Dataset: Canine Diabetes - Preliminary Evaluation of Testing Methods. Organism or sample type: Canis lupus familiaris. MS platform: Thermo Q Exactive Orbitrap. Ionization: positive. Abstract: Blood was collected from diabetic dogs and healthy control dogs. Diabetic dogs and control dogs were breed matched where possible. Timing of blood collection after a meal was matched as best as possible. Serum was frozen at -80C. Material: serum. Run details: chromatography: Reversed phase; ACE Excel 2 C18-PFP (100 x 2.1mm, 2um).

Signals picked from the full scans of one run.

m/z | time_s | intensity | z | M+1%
216.159 | 567 | 4.3e5 | - | -
198.148 | 567 | 2.8e5 | - | -
79.018 | 567 | 2.6e5 | - | -
83.517 | 567 | 2.2e5 | - | -
384.295 | 567 | 1.9e5 | 1 | 18
389.250 | 567 | 1.6e5 | 1 | 24
367.268 | 567 | 9.6e4 | - | -
345.226 | 568 | 4.3e5 | 1 | 24
212.604 | 568 | 1.9e5 | - | -
214.122 | 568 | 8.5e4 | - | -
239.125 | 569 | 2.8e5 | 1 | 16
441.245 | 569 | 7.6e4 | - | -
109.042 | 570 | 2.5e5 | - | -
374.253 | 570 | 1.5e5 | - | -
102.006 | 570 | 3.2e5 | - | -
327.216 | 570 | 2.9e5 | 1 | 19
367.208 | 570 | 8.9e4 | - | -
291.195 | 570 | 7.8e4 | - | -
369.165 | 571 | 1.3e5 | - | -
130.159 | 572 | 7.6e4 | - | -
222.058 | 572 | 7.5e4 | - | -
218.211 | 572 | 3.0e5 | - | -
194.081 | 572 | 2.4e5 | - | -
77.999 | 572 | 1.4e5 | - | -
82.022 | 573 | 5.6e5 | - | -
90.507 | 573 | 2.5e5 | - | -
220.169 | 573 | 1.6e5 | - | -
79.018 | 574 | 2.4e5 | - | -
91.504 | 574 | 1.0e5 | - | -
201.112 | 574 | 8.5e4 | - | -
200.070 | 575 | 7.1e5 | 1 | 16
193.973 | 575 | 1.8e5 | - | -
227.127 | 575 | 1.2e5 | - | -
161.059 | 575 | 9.2e4 | - | -
183.101 | 575 | 8.0e4 | - | -
214.086 | 576 | 4.1e5 | - | -
73.532 | 576 | 1.4e5 | - | -
176.107 | 577 | 7.7e4 | - | -
95.044 | 578 | 2.3e5 | - | -
345.226 | 578 | 1.8e5 | - | -
88.509 | 578 | 8.9e4 | - | -
367.208 | 578 | 8.5e4 | - | -
185.023 | 579 | 4.0e5 | - | -
161.096 | 579 | 1.3e5 | - | -
214.122 | 579 | 1.1e5 | - | -
286.201 | 580 | 4.5e5 | - | -
141.127 | 580 | 1.6e5 | - | -
103.532 | 580 | 1.1e5 | - | -
295.151 | 581 | 3.2e5 | 1 | 15
99.014 | 581 | 2.6e5 | - | -
95.044 | 581 | 2.5e5 | - | -
146.499 | 581 | 8.7e4 | - | -
109.022 | 582 | 6.9e5 | - | -
374.253 | 582 | 3.3e5 | 1 | 23
233.174 | 582 | 3.0e5 | 1 | 14
147.062 | 582 | 2.5e5 | - | -
255.156 | 582 | 2.3e5 | - | -
325.161 | 583 | 9.4e4 | - | -
181.122 | 583 | 8.4e4 | - | -
250.201 | 583 | 8.3e4 | - | -
146.060 | 583 | 2.8e5 | - | -
171.005 | 583 | 1.5e5 | - | -
272.131 | 584 | 4.7e5 | - | -
135.080 | 585 | 2.8e5 | - | -
77.999 | 585 | 1.4e5 | - | -
333.214 | 585 | 1.3e5 | - | -
149.059 | 586 | 1.8e5 | - | -
211.096 | 586 | 1.7e5 | - | -
73.532 | 587 | 1.3e5 | - | -
180.989 | 587 | 8.4e4 | - | -
500.304 | 587 | 7.9e4 | - | -
464.282 | 587 | 7.9e4 | - | -
286.201 | 588 | 4.3e5 | - | -
110.522 | 589 | 8.8e5 | - | -
103.031 | 589 | 3.9e5 | - | -
295.151 | 589 | 1.8e5 | - | -
215.127 | 589 | 7.3e4 | - | -
102.008 | 590 | 3.4e5 | - | -
79.018 | 590 | 2.0e5 | - | -
173.117 | 590 | 9.3e4 | - | -
109.101 | 590 | 8.5e4 | - | -
162.067 | 591 | 3.3e5 | - | -
203.127 | 591 | 1.5e5 | - | -
130.065 | 592 | 1.7e5 | 1 | 16
363.216 | 593 | 6.6e5 | - | -
106.029 | 593 | 1.7e5 | - | -
171.138 | 593 | 1.3e5 | - | -
153.127 | 593 | 7.7e4 | - | -
173.557 | 594 | 9.2e5 | - | -
231.076 | 594 | 3.4e5 | - | -
153.044 | 594 | 2.9e5 | - | -
153.054 | 594 | 2.2e5 | - | -
162.049 | 594 | 2.1e5 | - | -
157.086 | 594 | 1.5e5 | - | -
167.070 | 594 | 1.0e5 | - | -
222.146 | 595 | 3.9e5 | 1 | 15
442.337 | 595 | 2.1e5 | 1 | 29
161.030 | 595 | 2.0e5 | - | -
82.019 | 595 | 1.2e5 | - | -
89.008 | 595 | 1.1e5 | - | -
191.104 | 595 | 9.9e4 | - | -
447.292 | 595 | 8.5e4 | - | -
223.169 | 596 | 4.0e5 | 1 | 15
327.216 | 596 | 2.8e5 | - | -
83.517 | 596 | 2.0e5 | - | -
205.158 | 596 | 1.2e5 | - | -
367.208 | 596 | 9.9e4 | - | -
82.022 | 596 | 5.2e5 | - | -
73.532 | 596 | 1.4e5 | - | -
263.161 | 596 | 1.1e5 | - | -
152.016 | 596 | 1.0e5 | - | -
195.137 | 598 | 1.5e5 | - | -
293.076 | 598 | 1.4e5 | - | -
295.151 | 598 | 1.1e5 | - | -
554.245 | 599 | 4.0e5 | 1 | 29
310.200 | 599 | 1.3e5 | - | -
200.164 | 600 | 5.6e5 | 1 | 13
480.277 | 600 | 5.3e5 | 1 | 30
538.280 | 600 | 3.7e5 | 1 | 30
216.159 | 600 | 3.3e5 | - | -
279.157 | 600 | 8.8e4 | - | -
132.102 | 600 | 7.8e4 | - | -
123.044 | 600 | 9.4e5 | 1 | 9
172.057 | 600 | 7.8e5 | 2 | 14
194.052 | 600 | 7.4e5 | 2 | 19
119.049 | 600 | 4.6e5 | - | -
147.044 | 600 | 4.5e5 | - | -
304.115 | 600 | 3.7e5 | - | -
159.530 | 600 | 3.6e5 | 2 | 19
273.075 | 600 | 3.4e5 | - | -
462.266 | 600 | 3.3e5 | 1 | 26
201.570 | 600 | 2.7e5 | - | -
107.049 | 600 | 2.5e5 | - | -
223.049 | 600 | 2.4e5 | - | -
346.070 | 600 | 2.3e5 | - | -
366.085 | 600 | 2.2e5 | - | -
175.536 | 600 | 2.2e5 | - | -
402.133 | 600 | 2.1e5 | 1 | 27
601.206 | 600 | 2.0e5 | - | -
224.128 | 600 | 2.0e5 | - | -
305.044 | 600 | 1.9e5 | - | -
377.078 | 600 | 1.8e5 | - | -
164.068 | 600 | 1.8e5 | - | -
361.106 | 600 | 1.7e5 | - | -
152.560 | 600 | 1.7e5 | - | -
326.096 | 600 | 1.7e5 | - | -
835.371 | 600 | 1.6e5 | - | -
160.549 | 600 | 1.5e5 | - | -
221.092 | 600 | 1.4e5 | - | -
140.036 | 600 | 1.4e5 | - | -
277.027 | 600 | 1.4e5 | - | -
131.031 | 600 | 1.3e5 | - | -
84.058 | 600 | 1.2e5 | - | -
160.530 | 600 | 1.1e5 | - | -
181.044 | 600 | 1.1e5 | - | -
208.060 | 600 | 1.1e5 | - | -
182.544 | 600 | 1.1e5 | - | -
132.512 | 600 | 1.0e5 | - | -
165.550 | 600 | 9.1e4 | - | -
102.066 | 600 | 8.8e4 | - | -
98.096 | 600 | 8.2e4 | - | -
164.047 | 600 | 7.4e4 | - | -
230.175 | 601 | 5.2e5 | - | -
212.164 | 601 | 2.6e5 | - | -
151.111 | 601 | 1.4e5 | - | -
197.153 | 601 | 1.1e5 | - | -
377.185 | 602 | 1.8e5 | - | -
169.122 | 602 | 1.8e5 | - | -
265.081 | 602 | 3.0e5 | - | -
216.195 | 602 | 2.0e5 | - | -
191.164 | 602 | 9.9e4 | - | -
208.039 | 603 | 5.5e5 | - | -
263.161 | 603 | 2.4e5 | - | -
220.133 | 603 | 2.0e5 | - | -
162.076 | 603 | 1.6e5 | - | -
349.257 | 603 | 1.5e5 | - | -
394.149 | 603 | 9.0e4 | - | -
237.109 | 604 | 2.0e5 | - | -
186.018 | 604 | 1.8e5 | - | -
191.104 | 604 | 8.9e4 | - | -
310.200 | 604 | 8.5e4 | - | -
193.122 | 605 | 2.1e5 | 1 | 15
125.060 | 605 | 1.4e5 | - | -
88.509 | 605 | 9.4e4 | - | -
82.022 | 606 | 5.3e5 | - | -
73.532 | 606 | 1.2e5 | - | -
444.295 | 606 | 8.5e4 | - | -
82.537 | 606 | 3.2e5 | - | -
135.117 | 606 | 2.8e5 | - | -
225.112 | 607 | 9.3e4 | - | -
83.517 | 608 | 2.3e5 | - | -
162.076 | 608 | 1.2e5 | - | -
89.008 | 608 | 1.1e5 | - | -
82.518 | 608 | 8.4e4 | - | -
123.049 | 609 | 9.0e5 | - | -
90.507 | 609 | 4.1e5 | - | -
124.543 | 609 | 2.0e5 | - | -
323.146 | 609 | 1.1e5 | - | -
82.022 | 610 | 5.3e5 | - | -
103.037 | 610 | 2.1e5 | - | -
